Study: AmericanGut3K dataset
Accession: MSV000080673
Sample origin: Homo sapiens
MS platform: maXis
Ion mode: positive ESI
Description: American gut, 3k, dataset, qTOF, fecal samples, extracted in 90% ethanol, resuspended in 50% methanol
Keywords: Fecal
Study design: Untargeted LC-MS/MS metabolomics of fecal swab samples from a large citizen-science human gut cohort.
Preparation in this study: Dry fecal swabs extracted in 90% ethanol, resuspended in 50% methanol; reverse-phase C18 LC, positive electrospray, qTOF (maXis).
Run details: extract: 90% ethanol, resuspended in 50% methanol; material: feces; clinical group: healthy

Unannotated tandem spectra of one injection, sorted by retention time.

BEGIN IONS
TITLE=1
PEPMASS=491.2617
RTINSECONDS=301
87.0469 4
122.0701 3
125.0932 3
159.1169 3
160.1221 3
166.0586 3
175.1110 3
178.0328 3
210.1141 3
229.0689 3
252.9559 4
268.1449 4
290.1531 3
311.1232 3
316.0963 4
377.1807 4
387.2372 3
426.2688 4
435.2890 4
444.1053 6
455.5067 3
458.1036 4
464.3093 3
488.8152 3
489.1856 5
489.2660 100
489.3242 4
491.2626 43
END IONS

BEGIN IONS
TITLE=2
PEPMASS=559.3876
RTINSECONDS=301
89.0610 5
133.0846 4
171.1378 100
172.1408 12
177.1108 2
303.2158 1
419.2239 1
541.3576 19
542.3596 5
543.3691 1
559.3887 12
END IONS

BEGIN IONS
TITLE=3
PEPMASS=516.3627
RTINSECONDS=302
89.0614 3
133.0860 5
171.1378 100
172.1411 9
177.1094 2
303.2166 1
497.3329 19
498.3352 6
514.3578 22
516.3641 1
END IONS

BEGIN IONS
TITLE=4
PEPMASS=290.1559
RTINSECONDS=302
118.0838 4
145.0149 12
161.0690 7
162.0708 3
163.0598 3
171.1374 24
172.1139 3
172.1399 5
174.0716 6
176.9566 3
181.0358 4
183.0791 3
189.0468 3
196.0844 3
203.0620 3
207.0538 6
208.0591 3
209.0188 4
213.1478 3
218.1010 3
224.1181 5
227.1062 10
233.0771 5
235.0501 3
242.2446 12
251.0808 4
277.0965 12
290.1551 100
END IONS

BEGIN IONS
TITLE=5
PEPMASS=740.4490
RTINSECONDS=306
171.1363 2
172.1414 2
595.3350 3
736.5070 2
740.4497 100
END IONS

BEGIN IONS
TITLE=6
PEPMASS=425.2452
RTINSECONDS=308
80.0576 5
82.0768 3
87.0447 3
89.0615 15
108.0746 3
123.8663 3
127.1106 10
133.0857 12
145.1060 3
152.0577 3
154.0770 3
155.0982 2
171.1383 100
172.1410 13
173.1497 3
177.1087 6
199.1233 3
221.1361 4
269.1429 2
271.1956 3
310.1855 3
334.2854 3
375.2012 2
412.2363 2
414.2566 3
422.7250 3
423.1965 14
425.2430 87
END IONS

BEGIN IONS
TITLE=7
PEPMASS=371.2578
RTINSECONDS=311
109.1024 5
119.0848 6
131.0848 9
133.1004 6
143.0837 6
145.1003 26
147.1161 48
157.1024 10
159.1161 6
161.1302 6
165.1263 12
185.1332 8
187.1477 6
197.1325 8
199.1461 17
211.1493 13
213.1616 7
226.1760 6
243.1335 9
307.2396 7
308.2416 5
317.2217 6
325.2514 89
326.2552 15
335.2339 7
353.2471 33
354.2545 7
371.2563 100
END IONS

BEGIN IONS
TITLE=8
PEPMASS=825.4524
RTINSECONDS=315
87.0463 11
145.0449 8
159.1222 7
221.1395 7
247.0668 7
349.1852 7
352.1578 9
357.1456 8
384.1584 12
390.2878 10
395.2414 7
399.2315 8
401.2184 12
409.2306 9
410.3163 7
411.3179 10
423.1931 8
429.9976 8
437.1910 100
438.1969 30
439.1905 10
439.2832 8
477.9940 7
491.2970 8
701.3791 7
777.4811 7
797.2966 9
822.5269 9
END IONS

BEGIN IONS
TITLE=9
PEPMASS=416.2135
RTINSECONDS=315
79.0550 1
89.0587 1
104.0503 1
104.0627 1
107.0843 2
119.0864 100
120.0903 10
129.0521 4
133.0661 2
135.0784 17
147.0669 3
147.1167 2
161.1305 1
172.0956 1
186.0688 1
186.1883 1
222.9709 1
229.1591 1
253.1619 1
271.2031 1
281.1354 2
337.1780 2
341.2164 2
357.1530 2
363.0320 1
391.1495 4
397.3505 1
416.2149 2
END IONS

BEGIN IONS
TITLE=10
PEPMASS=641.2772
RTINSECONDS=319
101.0609 5
106.0708 6
116.0672 5
129.0745 5
142.9375 6
143.0850 14
166.0803 5
199.1462 16
257.1819 5
259.1637 9
261.1292 5
315.2041 6
323.2655 14
461.2563 6
473.1252 5
519.2628 14
521.2351 6
572.2649 5
579.2775 12
580.2819 6
580.4119 6
581.2620 14
583.2663 8
623.4180 6
635.7293 6
638.3683 5
639.2940 21
641.2789 100
END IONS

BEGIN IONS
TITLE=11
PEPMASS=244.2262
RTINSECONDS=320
79.0556 3
123.1164 3
124.1225 4
149.1344 4
167.0754 3
181.1159 3
184.2184 8
202.2153 88
203.2154 18
205.1236 4
226.2100 3
227.2165 3
233.1114 3
242.2800 6
244.2258 100
END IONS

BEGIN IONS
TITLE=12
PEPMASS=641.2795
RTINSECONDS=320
117.0716 9
133.0753 8
138.9242 10
195.1177 8
199.1464 20
200.1499 20
207.1003 8
207.1244 8
256.9535 7
260.1763 9
269.2141 9
461.2377 10
481.2598 9
497.0331 7
519.2580 16
521.2343 42
538.2867 7
562.2855 12
579.2697 20
580.2741 10
581.2535 32
582.2620 16
583.2949 12
614.6097 10
626.4622 7
638.3242 12
639.2961 46
641.2771 100
END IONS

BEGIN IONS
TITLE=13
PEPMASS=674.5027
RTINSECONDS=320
89.0574 11
117.0916 25
164.1178 11
175.1292 14
176.1025 11
212.2093 17
233.1812 32
263.1330 12
281.1898 17
291.2182 11
309.9321 15
317.2235 16
331.2555 13
332.2203 14
348.2133 12
353.3326 20
357.1443 85
359.1540 20
360.1533 11
373.1658 12
380.0281 11
407.3023 20
435.2425 14
465.3436 15
656.3087 12
657.4816 12
671.3594 27
674.5024 100
END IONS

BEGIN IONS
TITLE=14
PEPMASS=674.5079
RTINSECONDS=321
115.0804 54
117.0912 100
118.0913 48
120.0847 54
132.0646 39
151.1166 64
155.0859 36
170.1554 49
233.1714 81
258.1654 67
291.2126 40
320.0283 48
321.2118 43
339.1826 42
357.1674 60
358.1538 54
359.1480 63
393.1434 54
443.1105 37
486.9422 36
490.2417 58
526.7753 37
586.1148 36
599.0515 36
652.4459 40
655.3499 43
657.4689 96
671.3449 40
END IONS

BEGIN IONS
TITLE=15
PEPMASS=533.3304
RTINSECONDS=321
80.0595 7
135.0827 6
155.0679 5
167.1048 7
192.9272 6
195.0631 6
205.1030 6
227.2089 6
230.2433 5
232.0901 5
243.1438 7
244.0260 5
319.2348 6
366.1496 6
406.1687 5
437.1751 5
449.0554 6
454.0941 6
457.2721 5
476.2719 5
483.1290 4
489.2155 7
502.7860 4
522.0892 4
530.3418 4
530.9805 5
531.3593 31
533.3241 100
END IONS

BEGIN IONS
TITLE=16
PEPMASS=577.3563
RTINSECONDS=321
89.0584 4
103.0376 4
117.0714 4
138.1337 3
168.1823 4
195.1168 4
221.1458 6
259.1491 4
261.1883 5
275.1635 4
336.0786 4
358.0582 4
363.6863 4
395.2389 5
419.2310 5
423.1614 4
429.3254 4
457.2166 4
489.1252 5
516.2520 4
521.2667 5
531.1243 4
548.3946 4
558.3926 4
563.3890 4
574.3861 4
575.3624 14
577.3576 100
END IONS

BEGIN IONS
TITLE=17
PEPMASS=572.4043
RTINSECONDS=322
87.0500 16
130.0532 7
133.0884 10
150.1291 9
171.1252 9
175.0229 9
185.1525 100
186.1647 15
199.1498 7
259.9607 7
264.1555 9
266.1052 8
275.2152 9
288.2713 8
313.2683 18
343.9656 8
349.2552 12
389.3097 11
404.2909 10
509.0113 8
531.4725 10
533.2849 12
534.1927 9
535.3145 12
555.3441 10
569.2977 25
570.1623 9
572.4034 46
END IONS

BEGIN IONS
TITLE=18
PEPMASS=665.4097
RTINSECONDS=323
102.0707 7
117.0960 8
159.0862 5
178.1535 5
189.1299 7
215.1231 6
227.1400 7
243.0896 7
267.1131 5
335.1636 20
338.2594 5
351.1985 8
353.1710 9
357.1483 56
371.1649 7
459.3130 6
485.2466 8
494.2794 10
499.0433 5
508.2836 6
527.1448 6
559.2355 10
607.3188 13
639.3366 6
659.6402 7
663.3349 6
663.4277 11
665.4074 100
END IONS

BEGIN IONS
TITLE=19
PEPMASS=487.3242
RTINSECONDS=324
91.0518 8
109.1052 8
133.0949 12
161.1332 15
171.1183 9
173.9514 9
187.1479 9
204.1736 10
222.2290 9
225.0133 11
233.1811 11
243.1527 9
258.9891 9
328.2205 8
353.2346 15
357.1436 10
369.1540 9
375.1552 10
406.1362 10
413.2543 28
417.1611 8
419.1858 22
421.1305 12
442.1977 13
447.2373 9
484.2626 13
485.3067 20
487.3224 100
END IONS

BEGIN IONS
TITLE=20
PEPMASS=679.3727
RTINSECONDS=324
118.0677 24
146.0575 38
153.0926 21
202.1933 17
213.1431 20
227.2023 53
230.1268 17
263.1543 15
275.1150 17
281.1674 15
283.1247 15
292.2035 22
299.1996 15
318.8897 23
323.2560 26
335.1631 37
339.1476 31
349.1674 18
357.1512 30
371.1628 61
428.1857 42
429.1876 36
437.1983 28
472.7544 14
547.3864 19
621.2995 30
676.4100 31
677.4070 100
END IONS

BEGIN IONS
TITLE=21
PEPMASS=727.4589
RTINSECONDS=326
121.1047 3
141.0710 6
185.1337 4
205.1945 3
235.1373 3
237.0880 5
247.2040 3
323.2595 11
337.2066 3
347.1694 3
355.1488 3
357.1498 3
357.2867 5
358.2771 5
413.2652 12
415.2823 100
416.2874 23
417.2859 13
433.2912 28
434.2977 4
559.3348 4
664.2972 5
665.3443 4
690.4536 3
693.4781 3
721.7529 3
724.3235 4
725.3391 9
END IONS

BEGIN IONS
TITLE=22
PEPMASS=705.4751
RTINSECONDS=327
149.0560 4
172.1196 4
175.1436 4
181.1229 5
183.1157 5
195.1399 9
203.1756 4
213.1649 8
221.1497 4
229.1964 6
235.1657 4
243.2155 5
271.2073 5
316.2854 7
337.2520 5
355.2647 27
357.1454 6
357.2770 100
358.2811 34
373.2717 41
374.2792 6
375.2821 13
407.1613 5
415.2738 4
577.5405 4
661.3784 4
686.8652 4
703.4243 6
END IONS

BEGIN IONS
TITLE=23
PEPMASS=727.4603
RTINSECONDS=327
145.1057 7
233.0700 6
254.1414 5
275.1430 6
327.0281 6
329.2130 7
357.2884 9
375.2880 10
394.3108 8
410.2267 5
413.2664 66
414.2661 17
415.2809 100
416.2867 23
423.4289 6
424.2216 6
433.2874 18
434.2959 6
455.2298 5
547.2344 6
614.7463 6
646.3353 5
648.4241 8
665.3115 8
667.2972 6
668.2974 6
721.3199 6
725.3455 26
END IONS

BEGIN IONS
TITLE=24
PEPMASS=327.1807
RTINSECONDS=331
91.0526 18
116.9927 9
148.0746 6
159.1162 6
171.1095 9
197.0499 10
198.9826 8
207.1756 12
209.1872 9
214.0547 7
246.2202 6
267.0802 7
275.1997 6
278.1471 6
304.1468 8
310.2175 7
327.1773 100
END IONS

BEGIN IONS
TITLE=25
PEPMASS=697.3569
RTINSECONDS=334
85.1022 8
89.0620 12
121.0668 7
147.0822 8
173.1576 9
183.0830 10
212.1440 8
254.0292 7
320.1894 10
335.1600 7
357.1505 10
358.1426 10
371.1620 100
372.1686 62
373.1616 8
444.2905 8
447.8568 10
448.3148 7
607.3758 7
651.9285 10
665.0892 7
671.9629 7
675.8595 8
678.3581 9
693.9058 8
694.4224 12
694.4818 11
695.4087 8
END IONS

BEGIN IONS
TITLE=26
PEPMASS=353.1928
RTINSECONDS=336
86.0977 3
93.0616 5
95.0878 9
99.0830 4
109.1025 3
129.0710 4
145.0997 2
151.1509 6
153.0904 3
187.1511 6
207.1178 3
222.1120 2
249.0209 3
271.2419 3
293.1756 14
293.2219 4
294.1683 2
296.0212 4
313.1774 7
314.1769 3
324.2578 4
325.8292 3
331.1893 3
331.2975 4
351.2043 9
353.1951 100
END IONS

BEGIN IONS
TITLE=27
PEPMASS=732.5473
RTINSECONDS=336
81.0334 16
91.0510 14
94.0652 15
95.9699 13
117.0925 47
175.1290 24
194.1071 15
213.1043 14
287.1644 14
292.2307 18
351.1604 14
365.1633 19
371.1616 16
380.8970 15
430.1125 18
437.1852 16
467.3217 17
469.3159 14
477.2517 15
537.1188 17
553.2945 16
601.3298 20
619.3052 16
714.4638 17
722.3537 15
723.3773 18
729.3606 20
732.5549 100
END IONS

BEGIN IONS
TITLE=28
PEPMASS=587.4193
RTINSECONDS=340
89.0607 4
133.0864 5
177.1111 2
199.1687 100
200.1725 12
201.1755 1
331.2458 1
419.2239 2
569.3906 17
570.3923 5
571.3919 1
587.4185 13
END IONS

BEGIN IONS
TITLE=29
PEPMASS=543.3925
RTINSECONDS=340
89.0607 4
133.0860 5
177.1111 2
199.1688 100
200.1721 14
201.1762 2
331.2458 1
525.3645 19
526.3682 5
527.3677 1
543.3914 8
END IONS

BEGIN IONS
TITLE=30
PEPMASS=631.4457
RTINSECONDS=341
89.0608 5
133.0856 6
177.1127 2
199.1688 100
200.1724 13
243.1940 1
463.2504 2
613.4170 12
614.4205 5
631.4465 16
END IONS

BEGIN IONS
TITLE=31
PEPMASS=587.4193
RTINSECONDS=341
89.0607 4
133.0860 6
177.1126 2
199.1691 100
200.1724 14
201.1754 2
243.1951 1
331.2471 1
419.2259 2
569.3887 15
570.3920 5
571.3898 1
587.4189 11
END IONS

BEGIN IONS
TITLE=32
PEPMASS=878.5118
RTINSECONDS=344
89.0610 2
133.0836 4
133.1017 2
178.1168 2
227.1987 2
251.0821 3
252.9115 4
277.1008 3
353.2331 3
353.2631 3
388.0104 3
495.1473 2
517.2790 3
585.3781 3
660.3549 3
763.5198 3
777.3419 2
777.5778 8
781.5280 100
782.5369 35
783.5352 9
784.5427 6
797.4930 6
798.4825 2
816.3773 3
817.4152 2
861.5078 3
874.4611 3
END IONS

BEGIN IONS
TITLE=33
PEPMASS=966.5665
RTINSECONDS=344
107.0523 3
177.1143 4
178.1151 4
183.1233 3
219.1145 3
221.1247 5
287.0426 4
347.8518 3
371.1562 3
546.3362 3
563.7916 3
592.3275 3
596.3341 3
628.3312 4
642.7864 4
658.3767 3
790.0311 3
851.5692 5
863.7008 3
864.6176 3
865.6294 10
869.4935 4
869.5817 100
870.2522 3
870.5854 27
871.5823 21
872.5964 3
949.5488 3
END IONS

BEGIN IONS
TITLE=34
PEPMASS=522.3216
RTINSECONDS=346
89.0599 9
95.0823 11
133.0962 12
134.0964 8
135.0658 8
161.1325 7
175.1419 6
203.1790 16
212.0990 6
258.9927 6
263.2010 7
323.2198 9
341.2085 7
403.2412 11
405.2267 8
405.9296 8
415.1746 6
433.2019 15
443.2670 13
443.3436 6
444.2644 11
461.2664 7
519.2255 7
519.2719 7
519.7774 15
520.2662 10
520.2930 12
522.3218 100
END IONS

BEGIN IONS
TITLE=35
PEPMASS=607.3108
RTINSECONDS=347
133.0820 11
183.1017 10
207.0520 11
213.1199 11
280.6917 12
314.8630 11
345.8754 13
350.2058 13
356.9452 13
362.2373 10
416.2768 17
427.2372 11
446.7817 11
532.3991 11
539.1019 14
547.2864 17
555.8747 10
556.3563 95
556.8526 65
557.3582 23
557.8542 15
564.9133 13
565.3344 11
579.2341 11
604.4269 18
605.3368 27
605.4150 15
607.3140 100
END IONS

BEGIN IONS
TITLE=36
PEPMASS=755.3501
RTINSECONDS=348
89.0614 15
133.0875 11
253.1954 11
259.2048 9
313.2172 11
361.2425 16
393.2329 10
395.2224 15
453.2513 10
515.2708 14
573.3062 20
575.2891 13
577.9952 11
586.3259 10
635.3087 20
636.2960 11
663.4490 17
693.3411 20
693.4730 10
694.3528 10
695.3351 29
696.3254 16
749.3185 10
751.3859 71
752.3918 43
753.3683 78
753.8271 11
755.3549 100
END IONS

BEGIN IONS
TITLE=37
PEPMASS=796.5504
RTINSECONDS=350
85.1058 5
150.1265 6
188.0230 5
202.1174 5
220.1183 4
283.2494 5
327.0662 4
457.2995 4
467.1801 5
468.3093 4
470.9730 5
534.2077 4
554.8005 4
636.8035 4
675.4700 10
715.5157 15
716.5229 5
717.5156 6
734.9817 5
775.4487 4
789.4276 6
792.5700 5
793.3928 4
793.4915 4
793.9188 7
794.4730 12
794.8477 4
796.5466 100
END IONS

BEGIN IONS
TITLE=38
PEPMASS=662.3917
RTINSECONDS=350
80.0569 43
89.0602 93
165.1117 43
177.1093 43
189.1605 41
198.1656 51
228.1828 60
273.1962 44
283.1413 51
298.1678 44
319.2531 65
353.1810 59
488.8201 47
525.2972 59
544.3276 43
545.3988 47
561.3952 65
562.4258 56
583.4406 81
584.5452 43
587.2944 51
619.9107 65
620.4218 55
622.3965 80
623.4208 43
658.7856 48
659.4263 85
659.8899 100
END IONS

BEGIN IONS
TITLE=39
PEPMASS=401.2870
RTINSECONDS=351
121.0989 7
133.0998 8
134.9673 10
139.0384 6
149.0962 9
160.0106 14
167.1425 10
183.8860 6
212.9129 10
230.2500 11
269.1572 6
270.1950 9
277.1812 7
282.2732 6
285.9439 6
286.0464 7
329.2884 6
338.2657 7
339.2658 10
341.2357 7
346.2433 10
363.1976 6
383.3122 6
386.9875 7
399.2481 6
399.2806 11
399.7604 9
401.2851 100
END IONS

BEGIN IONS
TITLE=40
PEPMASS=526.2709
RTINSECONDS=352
105.0674 6
119.0850 18
120.0272 6
121.0988 13
131.0933 6
133.0913 24
135.1159 9
147.1196 25
203.1780 25
285.1846 7
286.1826 7
343.2136 6
345.2041 36
346.2094 6
385.1800 8
395.7444 6
405.2264 71
406.2206 16
411.1542 6
463.2622 12
464.2668 10
465.2419 71
466.2466 7
479.8404 6
487.8303 7
523.2864 31
524.2621 14
526.2712 100
END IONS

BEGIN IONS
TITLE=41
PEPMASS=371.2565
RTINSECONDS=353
83.0879 6
91.0556 6
98.9868 5
105.0671 6
109.1024 6
115.0856 7
127.0738 7
135.1074 6
139.1140 7
148.1242 6
156.0913 7
167.1031 6
171.1250 8
175.1432 5
176.1131 8
177.1105 8
190.1332 8
191.1443 6
195.1321 6
201.0355 6
203.1901 6
225.1622 8
306.2624 10
335.2353 9
367.9680 7
369.2958 7
369.3409 7
371.2567 100
END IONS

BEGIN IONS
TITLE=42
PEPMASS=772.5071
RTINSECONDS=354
89.0623 22
117.0895 57
133.0983 28
144.0757 14
171.1392 100
175.0947 15
175.1335 28
177.1092 26
215.1264 38
221.1335 18
226.1199 17
233.1742 32
259.1905 15
281.2460 30
297.2438 21
385.1826 21
408.2923 21
411.2450 17
445.2982 18
637.2106 14
665.4312 17
693.4732 52
709.3812 19
762.4298 15
769.3724 35
769.4813 17
770.3945 17
772.5123 95
END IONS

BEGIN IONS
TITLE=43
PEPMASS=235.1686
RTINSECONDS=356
107.0453 1
161.0592 1
164.0799 1
177.0814 1
179.1056 22
180.0856 1
180.1097 2
213.0832 1
219.1398 2
235.1684 100
END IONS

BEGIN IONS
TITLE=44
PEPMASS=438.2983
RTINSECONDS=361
115.0574 5
115.0882 8
131.0869 5
133.0819 7
138.1349 4
153.9803 4
159.0774 17
177.1648 18
198.0494 6
208.1239 4
249.1244 4
263.2385 4
266.2830 40
267.2849 7
280.2772 4
297.2826 7
317.1747 4
364.2623 6
365.2758 5
379.2057 9
397.2669 7
399.1893 6
408.9158 4
415.1814 6
420.2878 6
421.3010 20
422.3029 8
438.2945 100
END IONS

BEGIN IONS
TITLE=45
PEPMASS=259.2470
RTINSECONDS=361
85.1016 3
86.0609 5
99.1141 3
189.9124 4
192.0064 3
212.2340 6
230.2476 100
231.2484 23
232.2555 3
240.2299 53
241.1119 5
241.2457 3
253.0472 5
255.8844 2
259.2441 31
END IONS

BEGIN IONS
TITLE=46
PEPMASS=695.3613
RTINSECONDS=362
101.0615 16
142.9410 12
149.1309 12
159.1184 9
185.1364 9
279.1203 9
315.2356 10
332.7405 10
411.0763 9
457.2562 12
517.2820 18
517.3121 11
556.3378 9
573.2928 11
575.3113 14
635.3414 17
636.3522 9
637.3142 16
644.4007 19
644.9032 13
646.4547 10
691.4658 16
692.0531 10
692.4330 11
692.9086 12
693.3414 33
693.4590 16
695.3611 100
END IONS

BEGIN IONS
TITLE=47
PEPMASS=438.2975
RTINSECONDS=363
131.0747 5
134.0852 6
135.1173 4
155.0067 4
168.1267 4
173.1219 4
176.1087 5
188.1406 4
195.1191 5
225.1879 6
234.1319 4
239.2414 4
266.2857 21
284.2939 21
319.1762 4
320.1847 4
364.2574 10
366.2656 4
377.2217 8
379.2172 4
391.2689 7
391.3537 4
393.9429 5
395.2666 6
410.6932 5
420.2804 11
436.0371 4
438.2947 100
END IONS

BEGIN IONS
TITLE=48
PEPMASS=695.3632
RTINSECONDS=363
87.0433 18
89.0633 13
133.0850 17
157.1000 17
159.0832 12
177.1077 16
178.1194 13
255.2114 18
276.1494 14
297.2419 12
326.2199 14
376.9882 13
455.2499 15
457.2638 18
503.9696 14
515.2930 19
517.2713 21
605.0374 12
635.3330 36
637.3161 35
644.4066 20
655.4518 12
663.8498 14
680.4116 14
691.4728 13
692.4568 25
693.3563 18
695.3607 100
END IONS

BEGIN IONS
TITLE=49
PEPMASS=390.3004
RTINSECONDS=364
79.0533 5
82.0755 5
91.0529 4
107.0892 10
127.0764 6
135.1165 5
145.1014 10
148.1056 5
149.1292 5
177.0031 6
177.1269 5
177.1600 11
183.1138 6
185.9473 5
189.1681 7
200.1492 7
209.1554 5
225.1279 5
225.1689 6
244.9201 5
312.2368 4
354.2806 10
359.2816 8
372.2432 5
372.2886 5
373.2955 8
388.1967 9
390.2979 100
END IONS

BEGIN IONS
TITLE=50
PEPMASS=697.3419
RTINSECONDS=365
133.0840 5
145.0981 5
147.1153 11
161.1312 5
165.0792 6
244.1439 6
247.2185 5
283.1664 6
397.2400 6
398.2317 5
455.2781 9
457.2519 9
515.2930 6
516.2689 5
517.2681 9
575.3240 11
576.3216 5
577.2985 19
578.3191 6
635.3341 18
637.3168 27
638.3241 12
671.6538 5
694.4343 5
695.1031 6
695.3602 44
695.4402 10
697.3383 100
END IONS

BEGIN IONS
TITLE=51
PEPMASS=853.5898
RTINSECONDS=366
102.0710 2
137.1798 2
172.1214 2
183.1346 2
221.1405 2
223.1458 2
228.1256 2
233.1862 2
247.1785 2
249.1906 2
283.1153 2
301.1678 2
351.2224 3
360.2838 2
385.1785 2
428.7191 2
525.2669 3
609.8748 2
623.3966 2
673.3232 2
811.3426 2
836.6086 2
849.5671 3
850.5554 5
850.6245 2
851.5557 3
851.6512 2
853.5874 100
END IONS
